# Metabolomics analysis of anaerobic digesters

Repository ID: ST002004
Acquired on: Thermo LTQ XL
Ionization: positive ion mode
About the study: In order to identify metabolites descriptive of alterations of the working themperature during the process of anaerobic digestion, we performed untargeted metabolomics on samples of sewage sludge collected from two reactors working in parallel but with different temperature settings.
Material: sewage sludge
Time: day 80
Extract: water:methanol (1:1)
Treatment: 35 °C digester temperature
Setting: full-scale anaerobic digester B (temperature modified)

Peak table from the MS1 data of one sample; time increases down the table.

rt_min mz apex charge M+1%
4.83 242.080 3.7e4 - -
4.86 60.044 3.4e5 - -
4.86 59.060 2.1e5 - -
4.86 358.367 7.6e3 - -
4.89 230.247 1.3e4 - -
4.92 69.044 2.1e5 - -
4.92 83.060 3.1e4 - -
4.99 137.045 4.0e5 - -
4.99 269.088 1.3e5 - -
4.99 482.404 1.5e4 1 21
4.99 438.378 1.4e4 - -
4.99 124.087 9.8e3 - -
5.00 307.043 1.9e4 - -
5.00 300.965 8.6e3 - -
5.00 283.026 8.2e3 - -
5.02 263.009 1.3e4 - -
5.02 216.159 8.4e3 - -
5.03 96.921 7.9e3 - -
5.03 81.044 7.6e3 - -
5.05 59.060 2.5e5 - -
5.06 394.352 1.0e4 - -
5.06 397.294 9.7e3 - -
5.08 144.982 9.8e4 - -
5.09 83.060 3.0e4 - -
5.11 64.015 3.9e5 - -
5.11 164.110 2.1e5 - -
5.11 141.065 1.0e4 - -
5.11 391.284 9.3e3 - -
5.13 468.388 8.8e3 - -
5.13 73.039 8.6e3 - -
5.14 69.044 2.1e5 - -
5.14 96.921 9.2e3 - -
5.16 286.120 1.2e4 - -
5.16 168.068 8.0e3 - -
5.16 512.414 7.6e3 - -
5.17 80.993 8.2e3 - -
5.19 69.044 2.2e5 - -
5.19 267.171 9.0e3 - -
5.19 288.118 8.5e3 - -
5.20 60.044 3.4e5 - -
5.20 88.075 3.2e5 - -
5.22 113.070 1.1e4 - -
5.23 415.324 1.2e4 - -
5.23 105.042 1.1e4 - -
5.23 368.028 8.7e3 - -
5.26 279.158 1.1e4 - -
5.28 164.110 2.7e5 - -
5.28 131.081 9.8e3 - -
5.31 144.982 1.6e5 - -
5.31 105.042 1.7e4 - -
5.31 325.072 8.5e3 - -
5.31 73.039 8.2e3 - -
5.31 406.203 7.8e3 - -
5.31 81.044 7.7e3 - -
5.33 164.110 2.7e5 - -
5.33 370.295 4.4e4 1 27
5.33 406.201 8.3e3 - -
5.34 81.987 4.9e4 - -
5.34 251.069 1.4e4 - -
5.34 161.091 1.3e4 - -
5.34 228.195 1.0e4 - -
5.34 89.079 8.1e3 - -
5.36 60.044 4.0e5 - -
5.36 409.183 1.1e4 - -
5.37 177.032 5.5e4 - -
5.39 142.016 3.5e4 - -
5.40 328.320 1.3e4 - -
5.42 88.075 3.1e5 - -
5.42 388.254 6.5e4 1 19
5.42 526.430 1.3e4 - -
5.42 96.921 1.0e4 - -
5.43 59.060 3.4e5 - -
5.43 164.110 3.4e5 1 5
5.45 69.044 2.3e5 - -
5.45 458.346 3.5e4 - -
5.46 112.895 1.7e4 - -
5.46 129.065 1.0e4 - -
5.46 210.079 1.0e4 - -
5.46 206.024 8.4e3 - -
5.48 286.105 1.4e4 - -
5.48 350.326 7.7e3 - -
5.49 268.098 1.6e4 - -
5.51 286.107 1.6e4 - -
5.51 330.336 1.2e4 - -
5.51 195.122 1.1e4 - -
5.51 168.122 7.8e3 - -
5.52 69.044 2.6e5 - -
5.52 144.982 1.6e5 - -
5.52 83.060 3.6e4 - -
5.52 166.974 1.7e4 - -
5.52 179.972 1.5e4 - -
5.52 503.376 7.6e3 - -
5.54 164.110 4.2e5 - -
5.54 182.948 2.0e4 - -
5.56 193.143 9.1e3 - -
5.56 424.362 8.4e3 - -
5.57 269.080 5.5e4 - -
5.57 414.321 4.2e4 - -
5.57 65.019 9.3e3 - -
5.59 289.112 1.2e4 - -
